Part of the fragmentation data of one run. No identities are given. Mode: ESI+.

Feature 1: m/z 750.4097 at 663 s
strong (>30%): 184.0714 709.3850 710.3853 711.3816
medium (5-30%): 122.0924 147.0156 257.1898 267.2672 291.1552 311.3010 400.1478 470.3431 605.5477 606.5516 639.4661 654.3250 712.3801 713.3869 747.4874 748.5375 748.5876 750.4150

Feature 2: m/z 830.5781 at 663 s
strong (>30%): 828.5648 830.5780
medium (5-30%): 85.8912 87.9857 184.0726 185.0847 251.1291 277.1129 295.1188 295.1988 297.1395 306.1805 311.2624 334.1650 337.1350 353.1782 355.1440 564.3919 643.7258 769.4818 770.5704 826.4698

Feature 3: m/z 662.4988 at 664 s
strong (>30%): 660.6445 662.4952
medium (5-30%): 101.0667 119.0865 182.1272 184.8874 243.2332 256.9157 264.2734 292.3164 311.3063 337.1606 346.1663 353.1880 376.2785 420.3122 442.0735 467.3517 495.4144 508.1134 531.4839 549.3438

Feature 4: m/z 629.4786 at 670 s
strong (>30%): 629.4774
medium (5-30%): 81.0691 109.1044 156.0663 157.0812 166.1093 177.1209 205.0228 217.0668 218.9188 247.1298 278.2257 283.1714 291.1887 292.0237 313.2805 317.2070 331.0811 378.3978 391.3328 423.2032 555.3649

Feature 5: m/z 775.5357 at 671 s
strong (>30%): 184.0727 775.5334
medium (5-30%): 53.9452 101.0685 111.1132 131.0683 145.9928 149.1344 152.1133 161.8734 167.1306 192.0780 234.0817 323.7257 374.9796 641.5227 642.9786 647.4351 657.5264 737.4976 772.6370 773.3856

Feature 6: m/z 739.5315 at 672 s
strong (>30%): 251.0923 269.1028 308.1517
medium (5-30%): 81.8695 130.0916 205.0847 223.0968 233.0780 244.1376 245.1383 258.1521 262.1793 270.1076 279.1046 280.1559 306.1364 309.1513 326.1620 348.1464 404.2156 735.5149 737.5684

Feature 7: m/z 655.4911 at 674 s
strong (>30%): 158.9579 655.4930
medium (5-30%): 124.0838 160.0450 177.1077 177.1262 178.9697 184.0690 197.0775 200.9643 265.2502 283.1714 317.2136 335.3193 337.2733 352.2552 361.2651 373.2494 383.2274 521.2991 616.5659 621.2986

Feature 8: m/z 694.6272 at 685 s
strong (>30%): 694.6277
medium (5-30%): 125.0929 135.0878 135.9765 157.1156 162.9927 177.1071 226.9494 238.1005 245.9398 309.3245 328.3477 394.0772 414.2975 483.0135 540.9730 549.4810 577.5197 691.4667 692.4576 692.6089 692.9300

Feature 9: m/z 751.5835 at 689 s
strong (>30%): 320.1512 709.3848
medium (5-30%): 184.0730 187.0717 229.1065 253.0713 256.1375 274.1442 275.1501 302.1410 321.1533 322.1555 338.1627 432.2856 450.2862 510.4174 688.5034 710.3854 711.3834 712.3817 748.5284 749.5370

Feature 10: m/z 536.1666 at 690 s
strong (>30%): 147.0663 149.0420 280.2614 281.0509 282.2788 283.0475 299.0619 300.0670
medium (5-30%): 145.1075 148.0704 225.0409 265.0210 281.3018 282.0511 282.1247 285.0147 301.0596 326.9679 328.2112 344.9824 359.0317 415.0469

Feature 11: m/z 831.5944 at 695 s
strong (>30%): 184.0724 831.5920
medium (5-30%): 101.0703 125.0820 158.9651 204.0445 267.0836 268.0966 285.0879 290.1511 297.1443 398.2718 603.5636 624.5123 646.4904 689.6435 692.4758 767.6070 780.5651 827.6790 828.5770 829.6033

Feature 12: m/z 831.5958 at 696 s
strong (>30%): 184.0739 831.5931
medium (5-30%): 90.9715 147.0128 185.0788 204.8433 225.0730 226.9528 252.1389 283.0138 285.0946 307.0776 358.1880 371.1625 379.1733 478.8990 603.4467 651.5548 689.6260 747.4792 768.5594 783.5729

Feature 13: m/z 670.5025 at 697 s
strong (>30%): 558.3788 670.5040
medium (5-30%): 87.0407 127.9934 148.9351 179.1103 193.0845 193.1204 211.0924 311.2925 330.2454 341.3038 345.2631 431.6765 443.3559 451.2344 498.3103 554.4646 559.3798 605.4939 627.4016 667.8257

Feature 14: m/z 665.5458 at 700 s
strong (>30%): 204.1363 250.1413 276.1218 277.1239
medium (5-30%): 90.9105 147.1121 202.1230 205.1362 231.1133 232.1289 242.2805 248.1302 253.2754 258.1101 292.3075 294.1358 311.2952 421.1830 438.2210 550.3280 662.0721 662.4516

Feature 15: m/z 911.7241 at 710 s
strong (>30%): 909.7062 911.7225
medium (5-30%): 146.9763 159.1328 205.1473 277.2036 334.2073 335.2161 351.1099 351.2648 615.4846 616.5250 627.4504 628.4567 629.4799 736.8364 758.1840 797.6169 872.0225 907.6819 907.7050 908.6953

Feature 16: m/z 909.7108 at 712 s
strong (>30%): 907.7026 909.7098
medium (5-30%): 99.0775 161.0998 184.0709 203.1335 259.2037 259.2266 313.2734 452.2856 460.1829 491.3758 501.3937 571.4708 577.5186 590.4823 615.4993 748.6166 787.5042 808.6071 869.7284 872.0456

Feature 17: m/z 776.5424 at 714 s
strong (>30%): 86.0919 98.9116 101.0684 184.0754 185.9913 267.0944 285.0930 313.2884 413.3360 437.2207 638.4730 773.6189 774.5157 774.6148 776.5339
medium (5-30%): 101.1044 239.0867 392.2845 429.2807 475.3126 632.5812 722.6351

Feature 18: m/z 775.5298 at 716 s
strong (>30%): 184.0714 267.0822 772.6062 775.5281
medium (5-30%): 105.1432 145.9967 178.9873 184.1003 194.9982 195.1014 215.1456 216.0709 341.1557 351.1001 433.9908 489.3611 546.4874 603.3951 660.5588 721.4597 771.6006 773.6166

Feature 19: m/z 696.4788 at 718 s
strong (>30%): 567.3220 623.3832 624.3893 694.6281
medium (5-30%): 80.9437 87.0499 124.0835 149.0954 158.9617 242.9409 364.1870 437.3408 455.2057 509.0125 511.2642 512.2657 568.3279 568.4300 576.5005 597.4840 645.3652 654.5842

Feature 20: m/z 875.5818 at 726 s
strong (>30%): 875.5861
medium (5-30%): 97.0693 200.1148 219.1796 227.1766 323.1143 324.1200 325.1086 380.1755 398.1844 542.9434 605.4971 665.4423 758.5059 808.5765 812.6587 816.5705 827.4019 830.4294 872.6238 872.7216 873.6232

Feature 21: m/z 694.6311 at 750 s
strong (>30%): 560.5043 692.5127 694.6299
medium (5-30%): 87.0429 101.0667 152.9655 335.0616 484.2794 485.2248 504.4460 554.4764 555.4223 560.5737 560.6212 561.5020 562.5303 596.6025 630.5850 676.7038 691.6105 692.5622 692.9703

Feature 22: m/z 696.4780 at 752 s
strong (>30%): 560.5029 561.5094
medium (5-30%): 120.9659 140.1063 213.1109 216.0082 226.9534 244.1516 283.2620 327.1471 385.8512 543.3265 544.8242 555.3655 560.5873 562.5091 583.1900 599.5112 600.5510 634.5190 676.6049 694.6296

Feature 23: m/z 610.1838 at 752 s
strong (>30%): 355.0705
medium (5-30%): 147.0650 149.0422 207.0318 221.0833 239.0937 240.0976 241.0884 281.0513 285.0131 287.0159 299.0616 300.0598 301.0568 356.0738 357.0689 359.0295 373.0813 400.9823 415.0416 417.0290 418.9985

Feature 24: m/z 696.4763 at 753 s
strong (>30%): 560.5023 694.6298
medium (5-30%): 203.1309 561.5046 562.5090 564.5119 694.6995
weak (<5%): 135.0993 181.0842 210.0825 233.0268 253.1337 271.0761 516.1180 523.3735 542.6988 543.5141 560.2363 560.6181 564.1011 576.4956 693.6225

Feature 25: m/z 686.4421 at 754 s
strong (>30%): 560.4994 561.5049
medium (5-30%): 89.9126 95.0820 118.0900 133.0828 147.0510 147.0952 175.1338 203.1251 223.0610 231.1159 320.2289 368.9973 560.5703 560.6361 560.7303 563.5062 671.5645 683.5432 684.5047 684.5828

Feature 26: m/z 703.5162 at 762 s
strong (>30%): 703.5137
medium (5-30%): 350.1609 479.2712 591.3935 592.3908
weak (<5%): 83.0828 165.0787 181.0496 182.0556 184.0761 209.0820 253.0714 255.0742 272.0930 286.1445 328.1439 336.2268 405.2217 416.2804 529.3642 593.3955 633.4882

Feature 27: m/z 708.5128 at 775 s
strong (>30%): 495.2688 551.3330 552.3342 607.3933 608.3936 663.4547 664.4560
medium (5-30%): 175.1338 271.2103 272.9744 379.1742 439.2050 457.4624 483.1183 496.2701 553.3337 609.3834 664.5464 665.6281 705.5000 705.5611 708.5038

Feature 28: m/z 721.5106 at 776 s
strong (>30%): 685.4392
medium (5-30%): 495.2704 551.3304 552.3325 605.5470 606.5455 607.3879 663.4571 686.4481 718.5603
weak (<5%): 81.0693 184.0702 309.7632 327.3378 495.3657 496.2819 607.4642 608.3915 664.4617 665.4684 688.6179 718.6403

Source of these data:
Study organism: Homo sapiens
MS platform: maXis
Preparation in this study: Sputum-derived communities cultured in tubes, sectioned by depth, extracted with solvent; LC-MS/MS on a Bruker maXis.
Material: sputum culture section
Data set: 3D WinCF Tubes
Tags: cystic fibrosis
